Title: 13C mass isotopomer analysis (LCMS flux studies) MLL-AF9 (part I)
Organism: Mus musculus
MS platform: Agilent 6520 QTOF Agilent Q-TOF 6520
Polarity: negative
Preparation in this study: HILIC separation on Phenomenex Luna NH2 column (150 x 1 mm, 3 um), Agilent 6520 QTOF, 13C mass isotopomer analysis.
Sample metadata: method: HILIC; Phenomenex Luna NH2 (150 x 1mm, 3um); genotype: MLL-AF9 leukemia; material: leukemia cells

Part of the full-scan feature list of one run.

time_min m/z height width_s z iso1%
9.19 248.971 2.3e4 10 - -
9.27 778.552 2.3e4 122 - -
9.32 780.549 1.2e4 127 - -
9.35 779.555 1.2e4 110 - -
9.35 804.566 9.5e3 164 - -
9.42 746.512 8.7e3 129 - -
9.42 839.401 8.5e3 58 - -
9.47 128.034 2.2e5 43 1 6
9.47 838.397 1.9e4 59 - -
9.47 521.107 7.9e3 190 - -
9.49 325.032 9.4e3 219 1 24
9.50 132.048 1.1e4 23 - -
9.55 131.045 1.8e5 26 - -
9.57 114.020 2.1e4 26 - -
9.57 764.526 7.2e3 135 - -
9.59 113.035 3.2e4 26 - -
9.65 146.046 6.8e3 41 - -
9.84 217.082 2.9e4 47 1 11
9.84 219.092 6.6e3 43 - -
9.90 187.071 2.0e4 50 1 10
9.92 154.061 2.8e4 43 1 9
9.95 249.033 6.3e3 75 - -
9.97 192.032 2.3e4 47 - -
10.04 173.056 7.5e3 56 - -
10.09 247.040 1.3e4 94 - -
10.09 203.066 1.3e4 48 - -
10.17 811.531 6.4e3 75 - -
10.19 214.047 6.7e4 20 1 7
10.25 810.528 1.2e4 73 - -
10.27 714.507 8.0e3 109 - -
10.34 760.512 7.6e3 76 - -
10.37 247.040 1.2e4 158 1 16
10.55 135.029 2.3e4 57 1 8
11.14 270.797 8.7e3 44 - -
11.15 245.042 9.2e3 23 1 10
11.19 268.799 1.2e4 43 - -
11.20 92.927 7.7e3 47 - -
11.20 266.802 7.4e3 46 - -
11.22 141.016 3.6e4 58 1 6
11.25 59.014 9.4e3 61 - -
11.27 330.918 8.1e3 143 - -
11.47 151.025 6.3e4 23 1 8
11.74 245.042 3.8e4 8 1 8
11.82 286.911 8.3e3 88 - -
11.84 195.050 5.3e4 9 1 7
11.84 232.923 2.5e4 92 - -
11.99 308.098 1.9e4 7 1 15
12.00 308.097 1.7e4 10 1 16
12.09 195.050 2.3e4 9 1 7
12.12 290.086 1.2e4 8 1 18
12.29 258.920 2.4e4 144 - -
12.29 980.016 1.3e4 569 - -
12.30 805.985 1.5e4 12 1 18
12.35 312.907 8.1e3 98 1 28
12.44 287.051 1.8e4 9 - -
12.44 283.067 1.3e4 9 1 17
12.44 111.019 8.5e3 9 1 14
12.45 805.987 1.9e4 4 - -
12.54 193.034 2.0e4 8 1 8
12.64 173.103 3.8e4 38 - -
12.65 131.082 8.3e3 38 - -
12.69 167.020 1.9e5 8 1 7
12.69 124.014 1.3e4 8 1 6
12.70 217.002 8.0e3 226 - -
12.79 333.059 9.7e3 8 1 12
12.80 154.946 6.7e3 82 - -
12.85 208.933 1.2e4 87 - -
12.87 172.957 1.3e4 86 - -
12.87 336.897 7.3e3 56 1 28
13.00 189.986 1.2e4 8 1 10
13.00 205.954 6.3e3 8 - -
13.02 132.030 3.5e5 8 1 6
13.02 287.049 3.6e4 7 1 12
13.02 115.004 2.4e4 8 - -
13.02 88.040 9.2e3 8 1 8
13.02 114.020 9.1e3 8 - -
13.07 301.064 2.6e4 6 1 14
13.12 353.028 7.6e3 11 1 17
13.15 146.045 1.1e6 10 1 6
13.15 128.035 1.6e5 11 1 7
13.15 315.079 5.7e4 9 1 15
13.15 331.047 1.8e4 7 1 17
13.15 337.059 1.3e4 10 1 16
13.15 102.056 1.1e4 11 1 9
13.17 204.003 2.8e4 13 1 9
13.17 168.027 1.8e4 13 1 8
13.17 219.969 7.0e3 15 - -
13.20 805.986 9.7e3 14 1 22
13.24 786.528 6.3e3 308 - -
13.30 441.131 2.2e4 75 1 33
13.32 519.109 9.0e3 74 1 40
13.32 325.031 6.6e3 75 - -
13.44 540.052 3.3e4 10 1 25
13.49 523.075 3.0e4 8 1 19
13.49 473.082 7.2e3 9 1 23
13.50 247.038 8.3e3 6 - -
13.87 312.907 8.5e3 56 - -
13.90 286.911 7.3e3 43 - -
13.95 903.965 7.4e3 27 2 68
13.97 208.933 1.6e4 56 - -
13.99 336.897 9.0e3 43 - -
14.00 903.462 7.7e3 27 - -
14.02 232.924 2.2e4 54 - -
14.02 172.957 1.6e4 56 - -
14.02 210.931 6.6e3 57 - -
14.04 130.888 9.5e3 33 - -
14.05 154.946 8.8e3 55 - -
14.10 128.892 8.4e3 32 - -
14.12 258.920 2.6e4 58 - -
14.12 257.924 6.3e3 58 - -
14.15 330.918 7.5e3 59 - -
14.22 445.052 4.4e4 7 1 15
14.24 289.114 4.8e4 7 1 13
14.25 271.103 6.3e3 8 - -
14.27 249.051 1.9e4 15 1 13
14.30 805.986 2.1e4 5 1 16
14.30 218.034 1.6e4 15 1 9
14.30 242.078 7.2e3 14 1 12
14.32 168.042 6.2e4 16 1 6
14.32 258.037 6.2e3 7 - -
14.35 247.040 8.9e3 76 1 16
14.45 409.235 1.2e4 8 1 22
14.45 467.277 6.7e3 11 1 32
14.47 311.185 4.8e4 7 1 19
14.50 395.255 1.9e4 8 1 24
14.50 984.463 1.4e4 8 1 55
14.50 491.726 8.2e3 8 2 42
14.52 824.379 1.1e5 8 1 41
14.54 854.388 1.5e4 7 1 50
14.54 260.088 7.9e3 15 - -
14.54 379.998 7.5e3 19 1 21
14.55 306.075 1.8e6 14 1 13
14.55 272.087 7.6e4 14 1 13
14.55 288.065 1.0e4 17 - -
14.55 366.037 7.0e3 14 1 18
14.55 177.032 6.9e3 14 - -
14.55 160.006 6.4e3 14 - -
14.57 328.057 4.2e4 16 1 14
14.57 143.045 2.0e4 14 1 9
14.57 635.139 1.9e4 11 1 29
14.57 128.034 1.6e4 14 - -
14.57 254.077 1.0e4 15 1 14
14.57 651.107 8.7e3 12 1 34
14.59 228.098 1.2e4 15 1 14
14.65 140.011 9.6e3 13 - -
14.69 615.262 7.5e3 7 - -
14.70 274.087 9.4e3 14 - -
14.75 353.048 4.3e4 8 - -
14.75 454.110 3.4e4 10 1 24
14.75 354.051 2.1e4 11 1 23
14.75 259.129 9.1e3 8 - -
14.79 318.075 3.3e4 18 1 21
14.80 243.159 8.3e3 9 1 18
14.82 245.113 1.8e4 9 - -
14.82 229.134 1.3e4 8 1 16
14.85 293.114 9.2e3 7 - -
14.87 231.098 9.9e3 8 - -
14.89 217.083 7.6e3 7 - -
14.89 227.093 6.4e3 6 - -
14.92 203.067 9.7e3 7 - -
14.95 257.076 1.5e4 9 - -
14.99 231.061 2.3e4 6 1 12
14.99 243.061 1.9e4 6 1 12
15.00 188.055 5.6e4 7 1 15
15.00 261.071 1.5e4 9 1 16
15.00 233.076 8.9e3 9 - -
15.00 144.065 6.7e3 7 - -
15.02 218.065 8.3e4 8 1 11
15.05 174.040 1.8e5 7 1 10
15.05 130.050 4.4e4 7 - -
15.05 161.044 2.4e4 6 1 6
15.05 452.165 9.0e3 7 1 26
15.07 422.154 9.1e3 7 1 32
15.07 204.048 8.2e3 7 - -
15.10 147.029 1.9e5 6 1 6
15.10 129.018 6.9e4 6 - -
15.10 251.003 1.1e4 6 1 13
15.15 289.036 1.3e4 6 - -
15.17 117.017 2.8e4 10 1 8
15.24 133.013 5.0e5 14 1 5
15.24 115.003 1.6e5 14 1 6
15.24 275.021 1.3e5 9 1 12
15.24 308.991 3.4e4 8 1 17
15.24 71.014 2.9e4 14 - -
15.24 386.968 6.2e3 9 - -
15.25 613.138 3.4e4 9 1 25
15.25 274.024 2.8e4 10 - -
15.32 572.078 6.7e3 9 1 25
15.34 236.987 3.1e4 19 1 13
15.35 235.990 7.9e3 15 - -
15.37 85.029 7.2e3 9 1 14
15.39 129.018 2.4e4 9 1 7
15.39 132.029 1.1e4 5 - -
15.40 300.048 6.5e3 9 - -
15.42 378.096 1.5e4 9 1 19
15.44 628.054 1.7e4 7 1 26
15.45 302.530 6.5e3 8 1 16
15.45 563.067 6.3e3 9 1 26
15.47 606.074 5.9e5 7 1 21
15.47 610.086 3.4e4 7 1 35
15.49 784.149 8.2e3 8 1 34
15.50 300.044 7.1e3 5 - -
15.52 171.063 3.1e4 8 1 9
15.52 535.036 1.0e4 7 1 19
15.54 565.047 1.8e5 9 1 21
15.54 567.052 1.0e5 10 1 29
15.54 171.004 3.2e4 9 1 5
15.54 569.059 3.1e4 11 1 42
15.54 171.065 2.9e4 5 1 10
15.54 127.076 1.4e4 7 - -
15.55 171.006 3.5e4 11 1 4
15.55 174.936 2.4e4 7 - -
15.59 300.048 8.0e3 6 1 12
15.60 229.011 3.3e4 11 1 12
15.60 805.988 2.4e4 4 - -
15.60 248.972 1.7e4 148 - -
15.60 382.099 1.4e4 10 1 21
15.60 996.010 1.3e4 4 1 21
15.60 425.079 1.1e4 9 1 20
15.60 356.989 7.0e3 8 - -
15.62 229.009 3.2e4 11 1 12
15.62 289.033 1.8e4 9 1 24
15.67 259.022 4.6e4 10 1 12
15.67 261.029 2.7e4 8 1 9
15.69 307.078 9.4e3 15 - -
15.70 275.088 6.8e3 7 - -
15.72 322.044 7.5e4 7 - -
15.72 247.042 6.6e3 14 - -
15.74 373.099 5.4e4 7 1 15
15.74 374.102 8.9e3 6 1 22
15.79 121.029 1.4e4 7 1 10
15.79 165.018 7.5e3 7 1 8
15.80 327.040 7.8e3 9 - -
15.82 323.028 2.4e5 8 1 16
15.82 401.004 1.5e4 8 1 26
15.82 647.063 1.1e4 6 1 34
15.82 326.037 9.8e3 10 - -
15.84 670.090 2.9e4 7 1 37
15.87 346.054 5.2e5 10 1 15
15.87 693.117 3.7e4 7 1 30
15.87 424.031 1.9e4 10 1 22
15.87 404.012 1.8e4 10 1 18
15.87 349.064 1.0e4 12 - -
15.87 350.067 9.1e3 10 - -
15.94 236.023 1.5e4 7 - -
16.04 441.131 1.2e4 20 1 32
16.05 258.920 2.9e4 22 1 20
16.07 250.038 3.0e4 8 1 11
16.09 247.040 8.3e3 21 1 15
16.09 588.073 8.0e3 8 1 23
16.09 257.923 7.4e3 21 - -
16.09 129.018 6.4e3 6 - -
16.10 810.735 9.8e3 9 3 131
16.14 604.068 9.6e3 8 1 22
16.15 330.917 9.3e3 22 - -
16.22 611.143 1.0e5 10 1 28
16.22 305.067 1.7e4 9 2 29
16.22 633.124 7.0e3 10 1 26
16.34 234.912 2.7e4 20 - -
16.35 252.923 1.3e4 17 1 14
16.35 558.063 8.5e3 27 1 25
16.37 174.946 4.3e4 22 1 7
16.37 314.883 2.4e4 13 - -
16.37 254.912 1.8e4 14 - -
16.37 216.926 1.1e4 18 - -
16.39 236.902 2.7e4 13 - -
16.39 296.869 1.8e4 13 - -
16.39 194.944 1.3e4 13 - -
16.39 312.891 1.1e4 15 1 18
16.39 334.878 7.9e3 12 - -
16.39 434.815 6.5e3 12 - -
16.39 294.880 6.2e3 16 - -
16.40 176.936 1.4e4 15 - -
16.40 374.845 1.2e4 12 1 18
16.45 134.894 2.3e4 14 - -
16.45 136.892 8.7e3 13 - -
16.52 991.486 1.1e4 9 1 14
16.52 991.685 1.1e4 8 1 9
16.52 991.886 8.4e3 9 - -
16.54 991.286 8.1e3 9 1 40
16.64 275.088 7.6e3 9 - -
16.67 261.072 2.9e4 10 1 12
16.67 229.046 2.2e4 8 1 11
16.69 247.056 4.3e4 8 1 10
16.70 379.049 7.8e3 11 2 29
16.72 317.098 8.2e3 8 - -
16.75 362.049 8.8e4 9 1 18
16.75 303.082 1.4e4 8 - -
16.77 771.285 7.7e3 9 1 44
16.80 289.067 2.0e4 8 - -
16.80 271.056 1.2e4 8 - -
16.99 347.038 4.9e4 9 1 22
17.05 191.018 3.1e5 10 1 8
17.05 294.992 7.1e4 12 1 17
17.05 111.008 2.6e4 10 - -
17.07 293.995 1.8e4 11 - -
17.07 129.018 1.3e4 10 1 13
17.07 173.006 7.3e3 13 1 11
17.09 204.032 1.1e4 11 - -
17.09 248.023 8.1e3 10 - -
17.19 157.012 6.3e3 7 1 12
17.20 175.027 1.1e4 6 - -
17.27 441.131 8.3e3 55 1 37
17.34 579.025 1.9e4 10 1 21
17.37 742.066 7.9e3 10 1 31
17.60 247.040 7.3e3 134 - -
17.74 402.009 2.4e4 9 1 16
17.75 168.989 6.7e3 9 1 7
17.95 440.949 1.0e4 10 - -
17.97 402.994 6.2e4 10 1 16
18.04 426.021 2.4e5 11 1 16
18.04 499.952 1.8e4 12 1 18
18.04 537.909 1.2e4 12 1 19
18.04 503.997 6.2e3 11 - -
18.05 463.977 2.9e4 12 1 20
18.05 346.057 7.4e3 12 - -
18.67 462.065 3.1e4 10 1 23
18.67 500.021 1.1e4 10 1 24
18.70 338.989 1.3e4 12 1 15
18.74 338.987 1.2e4 12 1 16
18.74 481.976 6.4e3 10 1 18
18.84 442.016 1.4e4 10 1 20
18.92 563.933 1.3e4 13 1 34
18.92 527.962 9.0e3 12 1 25
18.92 217.001 7.5e3 23 - -
18.94 505.987 8.4e4 13 1 16
18.94 426.020 1.1e4 13 1 16
18.94 617.872 6.5e3 12 1 19
18.95 543.942 2.8e4 13 1 20
18.95 601.891 8.0e3 13 1 32
19.04 482.959 1.7e4 15 1 22
19.50 247.040 6.4e3 156 - -
19.79 257.924 1.0e4 66 - -
20.10 276.931 6.4e3 100 - -
21.27 260.918 6.6e3 135 - -
21.89 330.917 1.5e4 442 - -
22.02 332.914 7.2e3 240 1 16
22.14 257.923 1.4e4 381 - -
22.30 258.919 5.4e4 440 - -
22.37 259.919 1.0e4 435 - -
22.40 276.930 7.4e3 365 - -
22.50 260.917 7.2e3 307 - -
22.90 312.906 1.2e4 394 - -
24.90 805.986 1.7e4 4 1 16
24.90 996.010 9.3e3 15 1 23
25.00 805.984 1.3e4 5 - -
25.17 805.986 1.4e4 4 1 17
25.44 805.986 1.5e4 4 1 17
25.92 336.896 1.1e4 307 - -
26.27 232.922 1.7e4 298 - -
26.27 208.932 9.4e3 322 - -
26.29 154.945 1.6e4 314 - -
26.34 172.956 3.0e4 313 - -
26.70 235.180 2.1e4 9 - -
26.70 271.154 1.4e4 6 - -
26.77 514.671 8.9e3 8 2 59
26.77 1030.353 8.7e3 8 1 53
26.82 59.014 2.6e4 10 1 3
26.82 211.078 2.5e4 11 1 16
26.82 325.032 2.2e4 15 1 21
26.82 93.034 1.3e4 10 - -
26.82 289.057 9.4e3 13 1 25
26.84 271.100 4.7e4 11 1 20
26.84 563.116 9.7e3 8 1 49
26.84 447.017 8.9e3 13 1 37
26.90 399.051 3.5e4 14 1 27
26.94 311.167 2.2e4 7 1 19
26.95 247.040 6.6e3 57 1 18
27.00 255.231 2.3e4 9 1 18
27.02 325.183 1.4e4 8 1 23
27.04 285.097 1.5e5 9 1 22
27.04 345.116 3.6e4 7 1 24
27.04 321.074 3.0e4 9 1 24
27.05 459.017 1.6e4 13 1 37
27.09 473.070 1.6e4 11 1 37
27.09 339.199 6.9e3 9 1 26
27.19 519.109 3.1e5 18 1 37
27.20 283.263 7.0e3 15 1 18
27.22 383.066 2.8e4 11 1 27
27.30 533.037 1.5e4 15 1 40
27.32 395.092 2.1e4 13 1 33
27.32 547.095 7.1e3 17 1 38
27.32 223.027 6.6e3 11 1 19
27.34 359.115 4.5e4 10 1 30
27.39 957.510 8.6e3 14 2 115
27.40 579.075 8.0e4 14 1 40
27.40 543.099 2.4e4 13 1 47
27.42 441.131 2.1e6 18 1 32
27.42 405.155 5.7e5 11 1 31
27.42 465.174 2.6e5 12 1 33
27.42 599.230 2.5e4 9 1 49
27.42 597.114 6.7e3 17 1 37
27.42 311.113 6.5e3 12 1 23
27.44 593.127 5.4e4 13 1 45
27.44 539.140 1.1e4 13 1 47
27.44 762.520 6.9e3 35 - -
27.57 760.512 5.3e4 35 1 46
27.59 653.094 5.2e4 16 1 47
27.59 810.528 4.9e4 35 1 49
27.59 455.058 1.4e4 9 1 41
